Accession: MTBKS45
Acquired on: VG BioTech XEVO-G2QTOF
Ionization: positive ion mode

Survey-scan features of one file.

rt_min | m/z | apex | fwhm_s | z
11.33 | 282.278 | 2.9e2 | 1 | -
11.34 | 371.258 | 5.3e2 | 3 | -
11.34 | 354.286 | 3.2e2 | 1 | -
11.34 | 570.453 | 3.1e2 | 1 | -
11.35 | 171.149 | 4.1e2 | 7 | -
11.35 | 249.205 | 3.3e2 | 1 | -
11.35 | 570.463 | 3.7e2 | 2 | -
11.35 | 614.494 | 3.0e2 | 1 | -
11.35 | 249.209 | 3.9e2 | 1 | -
11.35 | 231.099 | 3.4e2 | 1 | -
11.36 | 233.076 | 5.0e2 | 1 | -
11.36 | 217.110 | 3.2e2 | 1 | -
11.36 | 115.088 | 4.1e2 | 1 | -
11.36 | 479.279 | 3.8e2 | 1 | -
11.36 | 289.141 | 5.0e2 | 2 | 1
11.36 | 429.237 | 4.7e2 | 2 | -
11.36 | 635.420 | 4.6e2 | 2 | -
11.36 | 359.242 | 3.0e2 | 1 | -
11.36 | 355.283 | 4.1e2 | 1 | -
11.36 | 459.316 | 4.3e2 | 1 | -
11.36 | 723.460 | 3.2e2 | 2 | -
11.37 | 236.169 | 3.1e2 | 1 | -
11.37 | 661.409 | 3.0e2 | 2 | -
11.37 | 547.370 | 5.6e2 | 2 | -
11.37 | 591.380 | 4.3e2 | 1 | -
11.37 | 614.482 | 2.7e2 | 1 | -
11.37 | 635.412 | 6.2e2 | 1 | -
11.37 | 679.449 | 2.9e2 | 1 | -
11.37 | 233.080 | 3.5e2 | 1 | -
11.37 | 391.289 | 2.8e2 | 1 | -
11.37 | 591.389 | 5.2e2 | 2 | -
11.38 | 104.107 | 2.9e2 | 6 | -
11.38 | 371.255 | 6.4e2 | 2 | 1
11.38 | 217.106 | 5.6e2 | 4 | -
11.38 | 215.125 | 5.6e2 | 3 | -
11.38 | 547.361 | 4.9e2 | 1 | -
11.38 | 438.375 | 2.9e2 | 2 | -
11.39 | 229.143 | 5.9e2 | 1 | -
11.39 | 424.306 | 5.0e2 | 1 | -
11.39 | 385.351 | 3.2e2 | 2 | -
11.39 | 548.361 | 2.7e2 | 2 | -
11.39 | 635.406 | 4.0e2 | 1 | -
11.39 | 270.285 | 2.9e2 | 1 | -
11.39 | 359.240 | 4.1e2 | 1 | -
11.39 | 355.279 | 3.3e2 | 1 | -
11.39 | 158.100 | 3.2e2 | 1 | -
11.39 | 531.384 | 2.9e2 | 1 | -
11.39 | 482.397 | 3.4e2 | 0 | -
11.40 | 102.127 | 3.5e2 | 3 | -
11.40 | 473.328 | 3.9e2 | 1 | -
11.40 | 482.412 | 3.4e2 | 1 | -
11.40 | 443.339 | 3.1e2 | 1 | -
11.40 | 391.284 | 3.6e2 | 2 | -
11.40 | 187.129 | 3.0e2 | 1 | -
11.40 | 415.285 | 6.4e2 | 4 | -
11.40 | 231.098 | 3.2e2 | 1 | -
11.40 | 429.310 | 3.1e2 | 1 | -
11.40 | 355.287 | 3.0e2 | 1 | -
11.40 | 369.296 | 2.6e2 | 2 | -
11.41 | 679.435 | 3.5e2 | 2 | -
11.41 | 570.460 | 3.3e2 | 3 | -
11.41 | 385.344 | 2.7e2 | 1 | -
11.41 | 473.321 | 2.7e2 | 1 | -
11.41 | 385.283 | 2.7e2 | 1 | -
11.41 | 526.443 | 2.6e2 | 1 | -
11.41 | 415.278 | 4.5e2 | 1 | -
11.41 | 424.306 | 5.9e2 | 1 | -
11.41 | 416.286 | 2.6e2 | 1 | -
11.41 | 385.272 | 5.8e2 | 2 | -
11.41 | 503.341 | 4.9e2 | 1 | -
11.41 | 591.397 | 3.8e2 | 1 | -
11.41 | 679.446 | 3.0e2 | 1 | -
11.42 | 547.360 | 5.8e2 | 2 | -
11.42 | 231.101 | 4.3e2 | 2 | -
11.42 | 723.484 | 2.6e2 | 1 | -
11.42 | 371.262 | 5.7e2 | 1 | -
11.42 | 249.206 | 3.1e2 | 1 | -
11.42 | 482.401 | 2.8e2 | 1 | -
11.42 | 122.925 | 2.8e2 | 1 | -
11.42 | 327.197 | 2.9e2 | 1 | -
11.42 | 273.164 | 5.6e2 | 1 | -
11.42 | 406.326 | 4.5e2 | 1 | -
11.42 | 459.315 | 2.6e2 | 1 | -
11.43 | 406.334 | 5.9e2 | 2 | -
11.43 | 233.079 | 6.2e2 | 3 | -
11.43 | 273.176 | 3.9e2 | 1 | -
11.43 | 115.086 | 2.6e2 | 2 | -
11.43 | 229.140 | 5.7e2 | 4 | -
11.44 | 217.104 | 2.9e2 | 1 | -
11.44 | 112.087 | 5.8e2 | 1 | -
11.44 | 384.345 | 4.6e2 | 1 | -
11.44 | 249.209 | 2.9e2 | 1 | -
11.44 | 174.129 | 6.1e2 | 2 | -
11.44 | 599.409 | 2.7e2 | 1 | -
11.44 | 503.335 | 4.4e2 | 2 | -
11.44 | 158.097 | 2.6e2 | 3 | -
11.45 | 231.106 | 2.6e2 | 0 | -
11.45 | 170.097 | 5.2e2 | 2 | -
11.45 | 679.439 | 2.9e2 | 1 | -
11.45 | 429.243 | 5.6e2 | 2 | 1
11.45 | 599.421 | 3.4e2 | 1 | 1
11.45 | 371.254 | 3.1e2 | 1 | -
11.45 | 443.334 | 2.7e2 | 1 | -
11.46 | 104.107 | 4.7e2 | 2 | -
11.46 | 415.282 | 3.1e2 | 1 | -
11.47 | 139.915 | 3.0e2 | 3 | -
11.47 | 171.148 | 4.1e2 | 2 | -
11.47 | 187.127 | 2.6e2 | 3 | -
11.47 | 229.141 | 4.6e2 | 1 | -
11.47 | 459.310 | 4.2e2 | 1 | -
11.47 | 289.140 | 3.8e2 | 1 | -
11.47 | 115.087 | 2.9e2 | 1 | -
11.48 | 649.125 | 4.6e2 | 1 | 1
11.48 | 391.289 | 3.1e2 | 2 | -
11.48 | 233.082 | 5.6e2 | 2 | -
11.48 | 547.363 | 4.2e2 | 1 | -
11.48 | 229.146 | 3.7e2 | 1 | -
11.48 | 289.148 | 4.0e2 | 1 | -
11.48 | 207.162 | 2.6e2 | 1 | -
11.49 | 423.311 | 4.4e2 | 1 | -
11.49 | 371.258 | 3.9e2 | 1 | -
11.49 | 679.447 | 2.6e2 | 2 | -
11.49 | 215.126 | 6.1e2 | 2 | -
11.49 | 459.306 | 3.2e2 | 1 | -
11.50 | 384.344 | 2.9e2 | 1 | -
11.50 | 112.087 | 5.6e2 | 2 | -
11.50 | 229.143 | 5.0e2 | 2 | -
11.50 | 503.336 | 3.1e2 | 2 | -
11.50 | 423.306 | 3.7e2 | 2 | -
11.50 | 415.275 | 3.6e2 | 1 | -
11.51 | 249.209 | 3.3e2 | 1 | -
11.51 | 158.099 | 3.0e2 | 1 | -
11.51 | 415.284 | 4.0e2 | 0 | -
11.51 | 170.098 | 4.1e2 | 4 | -
11.52 | 354.287 | 2.7e2 | 1 | -
11.52 | 648.250 | 4.1e2 | 1 | 1
11.52 | 655.266 | 3.8e2 | 1 | -
11.52 | 503.340 | 3.5e2 | 1 | -
11.52 | 710.388 | 3.4e2 | 1 | 1
11.52 | 695.275 | 2.9e2 | 1 | -
11.53 | 459.308 | 3.6e2 | 1 | -
11.53 | 130.160 | 3.4e2 | 1 | -
11.53 | 1213.554 | 3.3e2 | 1 | -
11.53 | 231.098 | 3.1e2 | 1 | -
11.53 | 338.341 | 4.7e2 | 3 | -
11.53 | 182.191 | 5.7e2 | 3 | -
11.53 | 693.229 | 3.8e2 | 2 | -
11.53 | 689.244 | 3.7e2 | 2 | -
11.53 | 591.392 | 2.9e2 | 2 | -
11.53 | 1213.586 | 6.3e2 | 1 | 1
11.53 | 621.273 | 3.4e2 | 2 | -
11.53 | 622.290 | 4.6e2 | 1 | -
11.54 | 158.096 | 2.7e2 | 2 | -
11.54 | 610.310 | 4.8e2 | 0 | -
11.54 | 655.290 | 4.8e2 | 1 | -
11.54 | 671.276 | 3.2e2 | 1 | -
11.54 | 273.171 | 6.4e2 | 3 | -
11.54 | 635.419 | 2.7e2 | 1 | -
11.54 | 655.268 | 4.2e2 | 1 | 1
11.55 | 130.158 | 3.4e2 | 3 | -
11.55 | 233.079 | 4.5e2 | 2 | -
11.55 | 605.279 | 3.3e2 | 1 | -
11.55 | 391.281 | 2.7e2 | 0 | -
11.55 | 327.192 | 2.7e2 | 1 | -
11.56 | 171.150 | 5.6e2 | 1 | -
11.56 | 368.302 | 4.0e2 | 3 | -
11.56 | 289.147 | 4.9e2 | 4 | -
11.56 | 139.915 | 3.1e2 | 1 | -
11.56 | 217.108 | 4.8e2 | 1 | -
11.56 | 245.122 | 4.3e2 | 1 | -
11.56 | 415.282 | 3.1e2 | 1 | -
11.56 | 391.292 | 3.0e2 | 1 | -
11.57 | 503.339 | 2.6e2 | 2 | -
11.57 | 606.294 | 3.2e2 | 1 | -
11.57 | 289.141 | 4.6e2 | 2 | -
11.57 | 422.309 | 2.9e2 | 2 | -
11.57 | 102.128 | 4.7e2 | 0 | -
11.57 | 187.130 | 3.3e2 | 1 | -
11.57 | 371.257 | 3.2e2 | 1 | -
11.58 | 112.087 | 4.4e2 | 6 | -
11.58 | 547.366 | 3.6e2 | 1 | -
11.58 | 422.302 | 4.3e2 | 2 | -
11.58 | 217.104 | 4.2e2 | 4 | -
11.58 | 354.282 | 2.8e2 | 2 | -
11.59 | 182.190 | 4.2e2 | 1 | -
11.59 | 174.127 | 5.5e2 | 1 | -
11.59 | 234.022 | 4.4e2 | 1 | -
11.59 | 606.285 | 3.4e2 | 1 | -
11.59 | 139.916 | 3.2e2 | 1 | -
11.59 | 391.289 | 3.4e2 | 1 | -
11.59 | 158.098 | 3.1e2 | 1 | -
11.59 | 231.103 | 5.2e2 | 1 | -
11.59 | 104.107 | 4.5e2 | 1 | -
11.59 | 503.345 | 2.6e2 | 0 | -
11.59 | 112.085 | 4.4e2 | 1 | -
11.60 | 391.282 | 3.5e2 | 1 | -
11.61 | 231.100 | 4.5e2 | 4 | -
11.61 | 547.359 | 2.9e2 | 1 | -
11.61 | 449.193 | 2.7e2 | 2 | -
11.61 | 359.240 | 2.6e2 | 1 | -
